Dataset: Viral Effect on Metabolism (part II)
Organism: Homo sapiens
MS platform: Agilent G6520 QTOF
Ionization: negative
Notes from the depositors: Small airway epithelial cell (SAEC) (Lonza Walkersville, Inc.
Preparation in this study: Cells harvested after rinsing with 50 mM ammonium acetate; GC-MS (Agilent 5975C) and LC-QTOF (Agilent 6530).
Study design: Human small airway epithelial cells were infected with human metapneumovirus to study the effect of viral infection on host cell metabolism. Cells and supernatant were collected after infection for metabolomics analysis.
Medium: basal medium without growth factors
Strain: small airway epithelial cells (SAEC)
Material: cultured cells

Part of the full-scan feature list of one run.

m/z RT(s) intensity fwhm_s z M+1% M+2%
475.299 1833 1.2e3 66 - - -
434.291 1834 1.4e3 9 - - -
345.088 1835 2.2e3 80 - - -
365.249 1835 1.2e3 16 - - -
369.101 1835 1.1e3 39 - - -
448.264 1836 1.4e3 16 - - -
397.136 1836 1.2e3 114 - - -
435.279 1836 1.1e3 13 - - -
352.089 1836 1.1e3 29 - - -
156.947 1837 1.5e3 9 - - -
292.890 1839 1.5e3 20 - - -
461.290 1839 1.4e3 39 - - -
132.995 1840 1.8e3 24 - - -
459.309 1840 1.6e3 31 - - -
473.284 1840 1.3e3 134 - - -
591.338 1840 1.1e3 51 - - -
191.021 1842 1.2e3 17 - - -
608.381 1842 1.1e3 86 - - -
230.990 1843 3.3e3 32 - - -
416.267 1843 2.4e3 164 - - -
234.049 1843 1.5e3 20 - - -
390.252 1843 1.3e3 18 - - -
263.041 1844 2.5e3 16 - - -
119.137 1844 1.1e3 13 - - -
377.195 1844 1.1e3 10 - - -
248.051 1845 2.1e3 18 - - -
434.290 1845 1.4e3 8 - - -
449.291 1845 1.1e3 7 - - -
261.128 1846 1.1e3 24 - - -
318.149 1847 1.5e3 42 - - -
210.925 1847 1.4e3 28 - - -
407.278 1848 2.1e3 118 - - -
432.263 1848 1.8e3 187 - - -
316.064 1848 1.1e3 43 - - -
266.151 1849 1.1e3 42 - - -
336.898 1851 1.3e3 36 - - -
180.992 1852 2.8e3 107 - - -
286.047 1852 1.6e3 53 - - -
116.999 1852 1.3e3 47 - - -
435.278 1852 1.1e3 16 - - -
444.972 1853 2.0e3 210 - - -
234.048 1853 1.6e3 80 - - -
345.091 1855 1.6e3 11 - - -
269.045 1855 1.1e3 24 - - -
156.952 1857 1.5e3 33 - - -
233.924 1857 1.1e3 78 - - -
448.263 1858 1.7e3 74 - - -
287.101 1858 1.3e3 30 - - -
210.927 1858 1.1e3 6 - - -
307.012 1859 2.4e3 166 - - -
205.054 1860 2.5e3 76 - - -
263.040 1860 2.5e3 11 - - -
365.109 1860 2.4e3 98 - - -
447.273 1860 1.9e3 64 - - -
475.294 1860 1.2e3 12 - - -
261.129 1860 1.2e3 7 - - -
258.922 1861 1.9e3 110 - - -
494.969 1861 1.7e3 105 - - -
459.304 1861 1.2e3 7 - - -
191.021 1862 1.1e3 71 - - -
292.891 1863 1.6e3 118 - - -
261.057 1864 2.1e3 55 - - -
365.254 1864 1.3e3 19 - - -
530.965 1865 1.2e3 114 - - -
255.027 1866 2.3e3 72 - - -
248.050 1866 1.6e3 11 - - -
230.990 1867 3.5e3 79 - - -
291.102 1867 1.7e3 45 - - -
311.168 1867 1.2e3 25 - - -
263.043 1868 2.4e3 15 - - -
430.974 1868 1.8e3 121 - - -
356.994 1868 1.2e3 47 - - -
423.096 1868 1.2e3 73 - - -
195.038 1869 1.3e3 12 - - -
174.957 1872 2.1e3 146 - - -
237.091 1872 1.2e3 31 - - -
178.984 1872 1.1e3 7 - - -
269.245 1873 1.1e3 12 - - -
263.100 1875 1.4e3 36 - - -
330.985 1877 3.1e3 30 - - -
286.912 1877 1.6e3 117 - - -
365.250 1878 1.2e3 12 - - -
271.026 1880 2.1e3 21 - - -
459.307 1880 1.3e3 40 - - -
210.923 1883 1.5e3 12 - - -
275.219 1883 1.2e3 106 - - -
276.049 1884 1.3e3 61 - - -
183.007 1885 1.3e3 58 - - -
287.100 1885 1.3e3 18 - - -
418.249 1885 1.1e3 107 - - -
461.286 1887 1.2e3 24 - - -
365.260 1888 1.5e3 19 - - -
204.913 1888 1.1e3 211 - - -
237.093 1890 1.2e3 11 - - -
192.070 1891 1.7e3 222 - - -
263.042 1892 2.7e3 21 - - -
434.290 1892 1.4e3 52 - - -
391.238 1894 1.2e3 29 - - -
449.284 1896 1.1e3 56 - - -
344.996 1897 1.3e3 14 - - -
